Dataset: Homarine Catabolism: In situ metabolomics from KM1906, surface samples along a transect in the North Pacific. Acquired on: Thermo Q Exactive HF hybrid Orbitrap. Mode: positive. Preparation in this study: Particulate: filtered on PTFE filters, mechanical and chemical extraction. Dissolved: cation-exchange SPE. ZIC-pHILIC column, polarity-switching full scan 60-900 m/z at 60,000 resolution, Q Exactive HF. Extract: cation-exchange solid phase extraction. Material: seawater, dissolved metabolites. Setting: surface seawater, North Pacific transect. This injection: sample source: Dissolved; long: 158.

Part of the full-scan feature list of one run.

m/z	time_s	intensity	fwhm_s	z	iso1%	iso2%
300.928	798	1.8e4	19	-	-	-
174.113	799	1.7e4	30	-	-	-
212.936	802	2.3e4	75	-	-	-
107.061	802	1.7e4	6	-	-	-
109.076	802	1.7e4	36	-	-	-
300.885	803	7.1e4	71	-	-	-
60.058	803	3.5e4	29	-	-	-
226.936	804	2.2e4	72	-	-	-
321.914	804	1.9e4	93	-	-	-
402.884	805	3.6e4	71	-	-	-
77.039	805	2.8e4	12	-	-	-
422.869	806	4.6e4	76	-	-	-
304.900	806	2.7e4	81	-	-	-
186.185	806	2.0e4	150	-	-	-
111.039	806	1.8e4	34	-	-	-
202.180	806	1.8e4	10	-	-	-
308.886	806	1.7e4	22	-	-	-
227.552	810	1.7e4	31	-	-	-
469.938	811	3.7e4	98	-	-	-
120.972	812	6.2e4	95	-	-	-
200.982	812	4.9e4	22	-	-	-
222.964	812	4.1e4	23	-	-	-
333.056	812	2.0e4	90	-	-	-
244.946	812	1.9e4	23	-	-	-
138.055	813	2.0e4	58	-	-	-
195.974	814	1.7e4	38	-	-	-
141.051	815	8.1e4	203	-	-	-
299.943	815	2.6e4	22	-	-	-
218.009	815	2.4e4	16	-	-	-
363.002	815	1.7e4	8	-	-	-
482.836	816	2.2e4	76	-	-	-
473.897	817	2.0e4	87	-	-	-
382.877	819	5.3e4	89	-	-	-
318.899	819	1.8e4	9	-	-	-
395.920	820	3.2e4	61	-	-	-
411.056	822	1.7e4	31	-	-	-
391.961	823	7.4e4	115	-	-	-
397.915	823	3.0e4	95	-	-	-
384.403	823	2.4e4	11	-	-	-
322.910	824	7.6e4	95	-	-	-
